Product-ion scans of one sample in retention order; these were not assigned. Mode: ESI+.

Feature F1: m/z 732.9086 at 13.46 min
mzs = np.array([120.082,136.079,184.072,338.281,339.288,340.289,392.290,589.556,591.571,728.422,728.650,729.961,730.570,732.906])
intensities = np.array([120,148,1000,98,935,226,149,225,154,126,116,93,115,896])

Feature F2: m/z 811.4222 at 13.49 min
mzs = np.array([168.067,184.072,274.094,292.103,554.593,605.544,627.541,629.547,630.554,742.738,806.415,808.231,809.061,809.420])
intensities = np.array([105,1000,103,117,79,186,223,289,118,82,85,98,116,90])

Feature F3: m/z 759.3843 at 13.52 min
mzs = np.array([104.057,184.071,187.149,228.134,339.302,465.702,577.517,605.537,609.888,662.842,686.703,691.265,752.364,756.540])
intensities = np.array([129,1000,129,126,149,122,212,146,153,125,123,130,167,133])

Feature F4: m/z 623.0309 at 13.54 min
mzs = np.array([120.082,297.182,391.789,415.965,438.808,456.005,457.728,462.832,477.987,540.001,540.993,558.008,558.058,623.030])
intensities = np.array([153,161,161,305,210,177,142,153,214,957,246,321,149,1000])

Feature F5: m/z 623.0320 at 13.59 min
mzs = np.array([110.072,239.097,248.914,251.121,289.955,393.967,455.978,475.986,477.001,477.991,540.006,541.031,558.015,623.026])
intensities = np.array([261,113,122,139,156,263,197,360,133,343,832,144,224,1000])

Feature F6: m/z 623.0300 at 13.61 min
mzs = np.array([167.947,225.118,235.107,353.958,393.967,413.972,415.988,477.999,516.790,532.191,540.000,540.999,558.017,623.025])
intensities = np.array([137,130,138,131,190,247,120,319,167,129,927,189,355,1000])

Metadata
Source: Homo sapiens
Mass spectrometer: maXis
Study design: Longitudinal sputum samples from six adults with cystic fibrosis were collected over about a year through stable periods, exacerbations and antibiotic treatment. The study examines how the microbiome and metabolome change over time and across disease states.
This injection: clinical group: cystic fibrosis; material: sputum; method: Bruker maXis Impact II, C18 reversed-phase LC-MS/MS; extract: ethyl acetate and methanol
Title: Longitudinal CF Sputum Samples
Repository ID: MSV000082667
